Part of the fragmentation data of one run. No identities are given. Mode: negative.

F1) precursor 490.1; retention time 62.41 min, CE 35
[
	443.4 / 2
	454.3 / 100
	471.5 / 1
]

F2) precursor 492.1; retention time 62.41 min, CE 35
[
	201.1 / 1
	407.0 / 4
	445.5 / 17
	446.5 / 7
	454.3 / 53
	455.4 / 43
	456.3 / 100
	474.3 / 2
]

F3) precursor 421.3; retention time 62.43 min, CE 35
[
	277.1 / 7
	317.4 / 9
	323.3 / 10
	325.2 / 19
	343.7 / 20
	357.4 / 100
	375.2 / 93
	376.1 / 9
	377.3 / 16
	385.2 / 12
	386.1 / 27
	393.4 / 9
	398.4 / 15
	403.4 / 37
]

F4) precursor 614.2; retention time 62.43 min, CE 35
[
	207.3 / 57
	255.3 / 91
	296.3 / 30
	468.1 / 24
	525.4 / 40
	556.8 / 19
	567.7 / 84
	569.1 / 23
	570.0 / 100
	578.4 / 54
	579.1 / 32
	593.3 / 56
	595.2 / 88
	596.7 / 62
]

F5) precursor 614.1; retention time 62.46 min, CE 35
[
	431.6 / 34
	456.2 / 23
	478.1 / 38
	524.2 / 21
	533.8 / 29
	540.2 / 55
	545.9 / 44
	555.3 / 17
	568.0 / 49
	570.8 / 39
	576.4 / 21
	579.2 / 35
	595.6 / 78
	596.5 / 100
]

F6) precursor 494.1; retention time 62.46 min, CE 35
[
	329.0 / 2
	364.6 / 2
	409.0 / 3
	420.2 / 2
	426.0 / 2
	447.7 / 8
	449.6 / 2
	451.0 / 2
	455.2 / 23
	456.2 / 100
	457.2 / 61
	458.2 / 70
	474.3 / 2
	476.1 / 12
]

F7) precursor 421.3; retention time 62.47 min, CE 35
[
	271.3 / 10
	305.1 / 10
	325.4 / 28
	339.4 / 29
	343.4 / 26
	353.1 / 7
	354.1 / 8
	357.4 / 100
	373.2 / 6
	375.2 / 91
	378.4 / 10
	386.2 / 25
	402.5 / 16
	403.3 / 17
]

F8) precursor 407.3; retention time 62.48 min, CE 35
[
	292.8 / 11
	302.8 / 3
	311.0 / 100
	311.9 / 13
	343.5 / 23
	353.3 / 3
	360.7 / 13
	361.4 / 22
	369.2 / 10
	371.0 / 21
	372.2 / 10
	379.1 / 2
	389.1 / 28
	407.2 / 3
]

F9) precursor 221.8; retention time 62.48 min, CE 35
[
	137.2 / 3
	163.3 / 6
	177.1 / 4
	178.0 / 7
	179.1 / 2
	181.9 / 2
	186.0 / 2
	203.8 / 100
	205.0 / 10
	206.3 / 2
	221.5 / 5
]

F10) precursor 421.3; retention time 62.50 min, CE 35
[
	185.3 / 13
	325.4 / 27
	333.0 / 25
	339.4 / 55
	353.1 / 23
	357.4 / 100
	359.4 / 11
	375.3 / 65
	378.0 / 10
	385.4 / 20
	386.1 / 18
	403.1 / 93
	405.1 / 9
	412.1 / 20
]

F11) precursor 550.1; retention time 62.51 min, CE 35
[
	201.9 / 27
	219.8 / 78
	324.2 / 6
	351.2 / 6
	454.3 / 100
	503.8 / 18
	505.9 / 7
	507.0 / 5
	512.0 / 13
	514.3 / 45
	521.1 / 5
	528.7 / 7
	532.0 / 17
	532.8 / 4
]

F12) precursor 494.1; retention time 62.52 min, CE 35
[
	207.9 / 1
	213.0 / 1
	354.2 / 4
	357.4 / 1
	408.9 / 2
	419.5 / 1
	420.3 / 1
	447.5 / 9
	455.3 / 17
	456.3 / 100
	457.3 / 38
	458.2 / 62
	475.8 / 8
	484.9 / 1
]

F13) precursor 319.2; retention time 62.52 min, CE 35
[
	207.3 / 2
	227.0 / 1
	241.2 / 11
	257.3 / 18
	259.3 / 2
	273.2 / 3
	275.2 / 1
	283.2 / 7
	285.4 / 3
	300.5 / 22
	301.2 / 100
	301.9 / 2
	303.6 / 2
]

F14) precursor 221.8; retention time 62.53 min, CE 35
[
	145.0 / 1
	177.6 / 5
	191.1 / 4
	195.0 / 2
	201.1 / 3
	201.8 / 8
	203.9 / 100
	205.2 / 16
	206.1 / 5
	221.9 / 12
]

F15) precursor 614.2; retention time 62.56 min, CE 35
[
	481.4 / 33
	508.0 / 15
	534.3 / 39
	546.0 / 23
	556.0 / 28
	566.8 / 28
	567.9 / 71
	568.5 / 35
	571.2 / 31
	578.0 / 41
	595.8 / 100
	597.0 / 16
	609.1 / 26
	611.0 / 15
]

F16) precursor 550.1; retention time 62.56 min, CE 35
[
	201.9 / 12
	219.9 / 89
	308.2 / 6
	317.2 / 4
	406.0 / 4
	454.2 / 100
	455.0 / 7
	471.4 / 6
	478.2 / 5
	487.9 / 3
	504.1 / 9
	507.5 / 3
	514.2 / 53
	531.9 / 5
]

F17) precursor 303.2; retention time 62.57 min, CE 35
[
	241.4 / 2
	243.0 / 1
	285.2 / 100
	285.8 / 1
	287.2 / 5
]

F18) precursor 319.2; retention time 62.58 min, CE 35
[
	180.9 / 2
	207.1 / 2
	222.0 / 1
	241.2 / 7
	257.3 / 19
	271.2 / 1
	273.0 / 3
	274.9 / 3
	276.1 / 1
	283.1 / 10
	285.1 / 3
	300.2 / 13
	301.3 / 100
]

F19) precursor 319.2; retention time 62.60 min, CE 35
[
	125.2 / 1
	207.2 / 4
	241.2 / 15
	257.2 / 22
	259.2 / 1
	274.9 / 2
	283.3 / 8
	285.2 / 3
	300.3 / 18
	301.3 / 100
]

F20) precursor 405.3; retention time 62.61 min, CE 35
[
	285.3 / 2
	319.4 / 4
	325.3 / 2
	341.5 / 12
	347.1 / 2
	351.3 / 2
	359.2 / 100
	360.1 / 2
	361.0 / 2
	367.1 / 4
	369.3 / 13
	370.3 / 2
	387.0 / 12
	388.1 / 2
]

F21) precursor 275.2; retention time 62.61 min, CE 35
[
	257.2 / 100
	259.2 / 3
]

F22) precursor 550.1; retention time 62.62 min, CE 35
[
	166.9 / 5
	202.0 / 11
	219.9 / 100
	288.9 / 5
	414.1 / 3
	454.2 / 99
	455.9 / 4
	464.8 / 3
	503.9 / 9
	511.8 / 3
	514.2 / 66
	525.0 / 5
	532.0 / 18
	550.0 / 8
]

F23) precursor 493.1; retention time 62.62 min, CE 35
[
	408.3 / 2
	433.2 / 1
	446.4 / 11
	447.3 / 3
	454.3 / 51
	455.3 / 22
	456.3 / 100
	457.3 / 47
	458.4 / 1
	474.9 / 2
	475.7 / 1
]

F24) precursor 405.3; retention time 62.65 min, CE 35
[
	135.2 / 3
	309.2 / 4
	310.0 / 2
	337.1 / 2
	341.3 / 33
	352.2 / 3
	359.3 / 100
	361.0 / 2
	367.1 / 5
	369.2 / 9
	370.1 / 9
	387.2 / 8
	389.3 / 2
	397.5 / 3
]

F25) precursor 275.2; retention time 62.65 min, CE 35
[
	231.1 / 1
	257.2 / 100
	259.3 / 1
]

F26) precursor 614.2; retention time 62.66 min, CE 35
[
	388.8 / 31
	417.2 / 18
	436.3 / 31
	441.4 / 39
	482.1 / 41
	517.8 / 19
	530.0 / 30
	549.8 / 31
	568.0 / 52
	570.3 / 29
	578.0 / 68
	591.6 / 100
	593.0 / 39
	596.6 / 29
]

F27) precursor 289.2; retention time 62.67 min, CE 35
[
	271.2 / 100
	273.3 / 2
]

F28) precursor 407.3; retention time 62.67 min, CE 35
[
	293.1 / 12
	311.0 / 100
	312.0 / 15
	315.2 / 4
	330.9 / 5
	343.5 / 21
	345.6 / 5
	360.8 / 10
	361.4 / 27
	363.6 / 6
	369.1 / 10
	371.2 / 4
	372.3 / 16
	389.2 / 60
]

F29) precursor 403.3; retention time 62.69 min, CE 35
[
	241.1 / 16
	289.2 / 16
	307.0 / 17
	321.5 / 10
	339.3 / 96
	343.3 / 19
	357.2 / 100
	366.4 / 19
	367.2 / 22
	373.9 / 11
	374.9 / 16
	381.1 / 14
	383.2 / 13
	385.3 / 63
]

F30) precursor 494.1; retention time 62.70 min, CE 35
[
	426.4 / 3
	447.5 / 8
	448.3 / 3
	451.3 / 3
	455.3 / 39
	456.2 / 100
	457.2 / 58
	458.3 / 77
	459.4 / 3
	473.7 / 2
	475.7 / 8
	476.4 / 2
	477.1 / 4
	485.2 / 3
]

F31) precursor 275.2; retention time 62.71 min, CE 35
[
	257.2 / 100
	259.3 / 4
]

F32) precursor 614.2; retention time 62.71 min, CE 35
[
	240.8 / 30
	479.5 / 24
	491.4 / 16
	528.9 / 6
	540.1 / 9
	568.0 / 100
	577.8 / 44
	593.7 / 24
	595.8 / 34
	596.5 / 21
	605.7 / 65
]

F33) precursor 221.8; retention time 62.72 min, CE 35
[
	97.3 / 2
	139.2 / 3
	150.1 / 5
	151.0 / 5
	165.4 / 7
	177.1 / 8
	177.9 / 3
	178.7 / 13
	186.0 / 2
	201.3 / 4
	203.9 / 100
	205.1 / 9
	206.2 / 8
	221.7 / 17
]

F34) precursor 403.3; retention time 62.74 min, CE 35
[
	215.9 / 6
	257.1 / 6
	261.3 / 6
	289.1 / 12
	291.4 / 5
	307.0 / 5
	334.9 / 6
	339.3 / 57
	357.3 / 100
	359.2 / 14
	365.1 / 5
	367.4 / 9
	385.3 / 34
	397.3 / 8
]

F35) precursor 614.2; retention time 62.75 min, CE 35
[
	372.4 / 13
	388.7 / 14
	517.4 / 20
	526.2 / 15
	529.0 / 25
	540.1 / 35
	568.9 / 13
	569.6 / 37
	578.2 / 32
	583.6 / 11
	584.6 / 13
	587.3 / 11
	595.7 / 100
	604.7 / 80
]

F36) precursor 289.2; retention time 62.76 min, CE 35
[
	245.1 / 2
	253.5 / 2
	271.2 / 100
	273.2 / 2
]

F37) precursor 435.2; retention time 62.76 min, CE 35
[
	181.3 / 27
	257.4 / 29
	301.5 / 22
	343.3 / 31
	346.9 / 23
	370.5 / 74
	371.2 / 51
	385.2 / 28
	389.1 / 96
	399.4 / 48
	400.2 / 60
	415.0 / 29
	417.4 / 100
	420.1 / 22
]

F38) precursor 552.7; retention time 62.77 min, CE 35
[
	203.8 / 6
	221.8 / 85
	351.1 / 6
	402.9 / 4
	456.3 / 100
	457.4 / 21
	506.0 / 22
	507.1 / 5
	514.1 / 22
	514.8 / 5
	516.4 / 40
	517.4 / 5
	529.7 / 4
	535.0 / 19
]

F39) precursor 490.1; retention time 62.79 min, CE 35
[
	452.3 / 4
	454.2 / 100
	455.4 / 1
	473.0 / 2
]

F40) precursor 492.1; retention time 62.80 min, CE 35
[
	407.1 / 1
	445.4 / 12
	446.4 / 5
	454.3 / 50
	455.3 / 28
	456.3 / 100
	473.6 / 2
	474.2 / 1
]

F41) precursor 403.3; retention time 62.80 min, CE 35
[
	275.2 / 5
	289.0 / 9
	334.8 / 6
	339.3 / 71
	356.5 / 5
	357.2 / 100
	359.1 / 6
	365.1 / 13
	367.2 / 14
	375.9 / 4
	385.2 / 52
	386.1 / 6
	395.4 / 12
	397.2 / 5
]

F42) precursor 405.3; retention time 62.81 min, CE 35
[
	293.1 / 13
	311.1 / 100
	312.1 / 11
	325.2 / 6
	343.4 / 27
	361.3 / 39
	363.2 / 8
	365.2 / 9
	370.1 / 4
	371.1 / 10
	372.1 / 4
	376.9 / 6
	389.1 / 58
	390.0 / 7
]

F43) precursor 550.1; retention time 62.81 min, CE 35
[
	204.0 / 17
	219.8 / 21
	221.9 / 66
	456.3 / 100
	471.7 / 4
	473.5 / 9
	478.0 / 9
	483.9 / 4
	506.1 / 12
	514.6 / 10
	516.2 / 35
	532.2 / 6
	533.4 / 4
	534.1 / 5
]

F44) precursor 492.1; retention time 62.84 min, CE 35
[
	445.5 / 22
	446.5 / 3
	454.2 / 33
	455.3 / 30
	456.3 / 100
	473.5 / 3
]

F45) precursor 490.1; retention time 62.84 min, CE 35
[
	443.3 / 1
	444.2 / 3
	452.3 / 4
	453.2 / 2
	454.3 / 100
	455.5 / 2
]

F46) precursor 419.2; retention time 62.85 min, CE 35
[
	299.1 / 4
	337.3 / 4
	351.0 / 9
	355.2 / 57
	356.3 / 5
	359.3 / 7
	373.3 / 100
	375.2 / 11
	383.2 / 3
	384.2 / 14
	399.6 / 6
	401.2 / 60
	402.0 / 11
	411.0 / 11
]

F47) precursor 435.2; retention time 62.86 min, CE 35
[
	153.2 / 10
	176.9 / 8
	201.0 / 13
	277.3 / 12
	371.3 / 32
	378.8 / 15
	389.2 / 100
	390.9 / 20
	397.3 / 16
	399.3 / 48
	400.3 / 11
	412.1 / 42
	417.0 / 60
	418.2 / 14
]

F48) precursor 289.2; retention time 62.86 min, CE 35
[
	245.0 / 3
	261.4 / 1
	271.2 / 100
	271.8 / 2
	273.3 / 2
]

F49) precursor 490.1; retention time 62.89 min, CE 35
[
	444.0 / 3
	452.4 / 1
	454.3 / 100
]

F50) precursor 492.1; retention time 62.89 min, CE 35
[
	292.5 / 1
	396.4 / 2
	406.9 / 1
	445.4 / 20
	446.4 / 8
	454.2 / 37
	455.3 / 28
	456.3 / 100
	473.8 / 3
]

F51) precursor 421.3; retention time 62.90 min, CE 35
[
	250.1 / 5
	269.3 / 5
	325.3 / 20
	339.3 / 10
	341.0 / 6
	346.0 / 10
	348.7 / 16
	353.3 / 5
	357.3 / 69
	375.1 / 100
	385.3 / 25
	386.1 / 8
	403.1 / 33
	403.9 / 6
]

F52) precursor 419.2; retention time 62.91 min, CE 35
[
	293.3 / 2
	337.5 / 8
	354.5 / 4
	355.3 / 18
	372.2 / 6
	373.3 / 100
	375.4 / 11
	376.3 / 4
	377.2 / 2
	381.2 / 4
	383.4 / 3
	384.2 / 6
	401.3 / 4
	402.4 / 4
]

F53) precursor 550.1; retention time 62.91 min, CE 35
[
	203.8 / 6
	219.7 / 8
	221.9 / 53
	346.0 / 4
	454.0 / 5
	455.6 / 9
	456.3 / 100
	480.2 / 6
	484.3 / 6
	505.9 / 22
	507.1 / 7
	514.2 / 11
	516.3 / 15
	534.2 / 6
]

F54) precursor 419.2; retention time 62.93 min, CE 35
[
	257.3 / 3
	279.0 / 3
	305.1 / 3
	337.5 / 5
	351.0 / 12
	355.2 / 52
	373.3 / 100
	375.4 / 17
	384.0 / 11
	391.7 / 5
	401.2 / 30
	401.8 / 4
	403.2 / 3
	413.4 / 8
]

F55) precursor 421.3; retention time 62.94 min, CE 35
[
	253.1 / 11
	321.6 / 13
	325.4 / 21
	339.4 / 17
	341.2 / 20
	350.4 / 23
	357.2 / 100
	374.7 / 50
	375.4 / 34
	377.0 / 20
	384.1 / 37
	385.0 / 39
	386.2 / 30
	403.2 / 58
]

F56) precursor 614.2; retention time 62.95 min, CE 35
[
	201.3 / 45
	454.2 / 52
	517.8 / 34
	518.7 / 28
	529.6 / 49
	545.1 / 33
	546.0 / 100
	559.2 / 29
	567.5 / 62
	568.3 / 41
	570.2 / 76
	578.2 / 90
	595.9 / 93
	614.1 / 45
]

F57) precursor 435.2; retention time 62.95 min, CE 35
[
	288.8 / 18
	337.9 / 28
	343.4 / 24
	353.4 / 19
	359.0 / 39
	368.0 / 20
	371.3 / 49
	389.1 / 98
	392.3 / 45
	393.5 / 18
	397.6 / 74
	399.2 / 100
	400.2 / 40
	417.3 / 82
]

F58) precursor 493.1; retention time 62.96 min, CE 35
[
	164.8 / 1
	397.3 / 1
	438.0 / 1
	446.6 / 8
	447.4 / 4
	448.8 / 2
	454.3 / 49
	455.2 / 35
	456.3 / 100
	457.3 / 57
	470.2 / 2
	473.0 / 2
	475.1 / 4
	475.7 / 3
]

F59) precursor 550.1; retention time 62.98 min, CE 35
[
	201.9 / 13
	219.8 / 64
	450.2 / 6
	454.3 / 100
	463.1 / 4
	476.8 / 5
	477.6 / 8
	491.4 / 4
	504.0 / 17
	506.1 / 5
	514.3 / 41
	531.1 / 6
	532.1 / 13
	541.3 / 5
]

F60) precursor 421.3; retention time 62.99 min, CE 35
[
	200.9 / 13
	306.2 / 11
	325.2 / 15
	339.3 / 25
	357.5 / 84
	361.4 / 11
	375.1 / 100
	376.5 / 12
	377.3 / 26
	383.2 / 11
	385.1 / 14
	386.2 / 36
	399.3 / 15
	406.9 / 15
]

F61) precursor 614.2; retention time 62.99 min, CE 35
[
	337.7 / 10
	472.5 / 25
	495.2 / 28
	505.3 / 32
	530.2 / 23
	545.9 / 43
	549.8 / 17
	568.2 / 82
	569.1 / 31
	577.9 / 23
	578.6 / 55
	596.0 / 100
	605.1 / 34
	605.7 / 27
]

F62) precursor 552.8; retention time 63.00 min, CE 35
[
	166.9 / 4
	204.0 / 20
	221.9 / 72
	250.2 / 8
	454.0 / 9
	456.4 / 100
	457.2 / 23
	484.5 / 7
	506.4 / 11
	509.2 / 19
	514.4 / 11
	516.1 / 17
	517.3 / 15
	535.5 / 13
]

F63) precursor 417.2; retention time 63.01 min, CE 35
[
	160.9 / 17
	313.2 / 17
	335.5 / 26
	352.6 / 16
	353.4 / 70
	370.8 / 48
	371.5 / 100
	373.2 / 15
	379.2 / 18
	380.1 / 14
	381.3 / 19
	399.4 / 31
	400.2 / 16
	401.3 / 24
]

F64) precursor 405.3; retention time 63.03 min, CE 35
[
	247.0 / 2
	253.1 / 7
	295.1 / 3
	303.1 / 3
	305.3 / 3
	318.4 / 3
	319.3 / 6
	333.4 / 5
	341.4 / 32
	350.1 / 4
	359.3 / 100
	369.0 / 6
	370.2 / 5
	387.2 / 7
]

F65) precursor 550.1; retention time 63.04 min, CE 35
[
	202.0 / 7
	219.9 / 60
	336.2 / 3
	454.2 / 100
	454.8 / 4
	458.9 / 3
	478.2 / 10
	506.5 / 3
	512.2 / 4
	514.2 / 26
	522.5 / 4
	532.0 / 12
	532.8 / 6
	545.1 / 3
]

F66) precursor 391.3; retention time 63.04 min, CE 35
[
	293.0 / 6
	319.2 / 8
	322.8 / 8
	327.3 / 27
	329.3 / 8
	337.2 / 5
	345.2 / 100
	346.3 / 15
	347.0 / 16
	348.3 / 9
	355.1 / 11
	356.1 / 22
	363.6 / 12
	373.3 / 26
]

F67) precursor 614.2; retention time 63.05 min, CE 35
[
	445.6 / 28
	477.9 / 14
	494.1 / 26
	545.8 / 11
	553.4 / 11
	567.6 / 18
	569.7 / 16
	571.1 / 16
	584.1 / 12
	593.7 / 20
	594.3 / 17
	595.9 / 100
	597.1 / 28
	606.2 / 12
]

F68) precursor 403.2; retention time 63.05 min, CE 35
[
	275.2 / 7
	285.3 / 10
	289.2 / 11
	307.4 / 9
	311.1 / 8
	312.7 / 5
	339.3 / 72
	357.2 / 100
	359.1 / 12
	367.2 / 18
	372.9 / 5
	385.3 / 38
	397.0 / 5
	399.3 / 5
]

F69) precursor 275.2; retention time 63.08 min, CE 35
[
	257.3 / 100
	259.2 / 3
]

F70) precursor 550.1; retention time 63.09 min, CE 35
[
	201.9 / 10
	219.9 / 40
	454.2 / 100
	458.2 / 4
	461.1 / 5
	485.3 / 4
	504.4 / 10
	506.3 / 8
	511.9 / 4
	513.7 / 8
	514.4 / 19
	528.6 / 7
	532.8 / 6
	535.6 / 7
]

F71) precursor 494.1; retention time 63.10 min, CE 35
[
	202.7 / 2
	220.1 / 2
	398.2 / 2
	431.3 / 2
	447.5 / 7
	448.3 / 7
	455.2 / 31
	456.2 / 100
	457.3 / 52
	458.2 / 98
	475.8 / 13
	477.1 / 4
	485.2 / 6
	494.4 / 3
]

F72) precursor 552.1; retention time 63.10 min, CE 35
[
	203.8 / 24
	220.3 / 5
	221.8 / 75
	318.1 / 7
	455.6 / 7
	456.2 / 100
	487.8 / 6
	497.0 / 5
	507.9 / 5
	516.1 / 12
	530.1 / 5
	533.6 / 10
	535.0 / 8
	543.0 / 18
]

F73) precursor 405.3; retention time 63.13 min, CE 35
[
	160.8 / 2
	285.1 / 2
	291.2 / 1
	313.1 / 2
	341.4 / 22
	359.3 / 100
	360.9 / 2
	369.0 / 4
	370.1 / 3
	379.7 / 2
	387.2 / 10
	391.5 / 3
	399.0 / 2
	405.2 / 2
]

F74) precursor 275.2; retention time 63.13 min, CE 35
[
	230.9 / 1
	257.2 / 100
	259.3 / 5
]

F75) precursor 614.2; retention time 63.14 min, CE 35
[
	406.6 / 40
	495.3 / 21
	518.0 / 20
	530.0 / 19
	540.2 / 24
	560.8 / 48
	567.3 / 20
	568.6 / 51
	569.5 / 37
	577.7 / 56
	579.1 / 26
	585.5 / 36
	595.5 / 68
	604.5 / 100
]

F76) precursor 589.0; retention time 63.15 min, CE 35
[
	331.0 / 1
	481.2 / 100
	493.1 / 5
	501.2 / 1
	525.9 / 4
	542.1 / 1
	543.1 / 7
	543.8 / 2
	545.2 / 2
	547.2 / 2
	570.8 / 8
	571.6 / 11
	574.7 / 3
	578.7 / 3
]

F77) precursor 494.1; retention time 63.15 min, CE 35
[
	420.2 / 2
	426.1 / 2
	430.4 / 1
	439.0 / 1
	447.9 / 9
	449.0 / 1
	450.2 / 3
	455.2 / 32
	456.3 / 100
	457.3 / 65
	458.3 / 63
	474.3 / 2
	475.7 / 5
	484.5 / 2
]

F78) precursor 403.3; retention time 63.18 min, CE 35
[
	247.2 / 9
	275.4 / 11
	303.3 / 11
	307.3 / 9
	311.0 / 10
	315.4 / 7
	317.5 / 12
	339.3 / 67
	357.2 / 100
	359.1 / 8
	367.2 / 21
	385.1 / 33
	386.0 / 11
	389.2 / 6
]

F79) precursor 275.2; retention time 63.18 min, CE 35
[
	257.1 / 100
	259.3 / 2
]

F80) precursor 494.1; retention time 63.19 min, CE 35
[
	175.3 / 2
	220.2 / 2
	397.0 / 3
	398.0 / 3
	447.3 / 9
	448.1 / 8
	449.3 / 3
	455.4 / 32
	456.2 / 100
	457.3 / 58
	458.3 / 78
	463.7 / 2
	475.9 / 6
	484.4 / 6
]

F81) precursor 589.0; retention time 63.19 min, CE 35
[
	231.0 / 2
	281.2 / 9
	331.1 / 2
	381.2 / 1
	400.9 / 1
	466.5 / 3
	481.0 / 100
	531.0 / 1
	542.6 / 4
	543.4 / 1
	545.1 / 1
	570.9 / 3
	589.0 / 1
]

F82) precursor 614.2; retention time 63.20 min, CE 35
[
	287.1 / 15
	304.2 / 18
	361.3 / 8
	447.9 / 13
	469.3 / 19
	544.9 / 10
	568.4 / 25
	575.7 / 11
	588.9 / 9
	593.5 / 12
	595.7 / 100
	596.7 / 68
	606.1 / 41
	613.8 / 8
]

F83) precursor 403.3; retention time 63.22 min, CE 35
[
	289.0 / 6
	317.2 / 5
	335.1 / 8
	339.3 / 67
	344.9 / 10
	356.6 / 7
	357.3 / 100
	359.1 / 6
	360.2 / 10
	365.1 / 7
	367.5 / 24
	374.8 / 6
	385.2 / 64
	386.0 / 6
]

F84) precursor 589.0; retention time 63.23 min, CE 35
[
	281.1 / 4
	331.0 / 5
	401.9 / 2
	481.2 / 100
	492.3 / 3
	500.0 / 2
	531.0 / 3
	542.6 / 5
	543.3 / 3
	547.2 / 6
	569.2 / 4
	570.4 / 10
	571.3 / 2
	579.4 / 3
]

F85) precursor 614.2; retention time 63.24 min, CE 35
[
	313.1 / 8
	419.5 / 16
	443.4 / 13
	517.6 / 19
	522.6 / 14
	534.0 / 9
	559.1 / 8
	568.1 / 100
	570.3 / 45
	578.1 / 33
	590.9 / 13
	595.5 / 77
	605.9 / 18
	607.1 / 13
]

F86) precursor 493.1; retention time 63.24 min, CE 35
[
	397.1 / 2
	446.3 / 5
	447.4 / 3
	454.3 / 52
	455.5 / 29
	456.3 / 100
	457.3 / 42
	468.1 / 2
	475.4 / 4
]

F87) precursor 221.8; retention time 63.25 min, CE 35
[
	113.2 / 4
	122.2 / 2
	125.0 / 1
	175.9 / 3
	177.0 / 13
	201.1 / 10
	202.7 / 2
	203.8 / 100
	205.2 / 8
	221.8 / 23
]

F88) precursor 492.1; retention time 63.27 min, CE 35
[
	407.1 / 4
	445.4 / 19
	446.4 / 11
	453.3 / 2
	454.3 / 54
	455.3 / 38
	456.3 / 100
]

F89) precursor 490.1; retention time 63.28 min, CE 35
[
	443.5 / 2
	452.3 / 2
	454.2 / 100
	455.2 / 2
	471.4 / 2
	472.9 / 1
	481.4 / 1
]

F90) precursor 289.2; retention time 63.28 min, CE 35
[
	245.0 / 1
	253.9 / 1
	271.2 / 100
	273.1 / 2
]

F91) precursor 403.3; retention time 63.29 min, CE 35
[
	154.1 / 7
	297.3 / 8
	311.2 / 6
	315.3 / 6
	317.3 / 16
	321.2 / 8
	339.4 / 81
	351.3 / 10
	357.2 / 100
	359.2 / 13
	367.3 / 16
	374.4 / 9
	375.9 / 9
	385.3 / 77
]

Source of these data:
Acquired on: LTQ-FT (Thermo Fisher Scientific)
Run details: blank injection
Title: LC-MS analysis of parsley
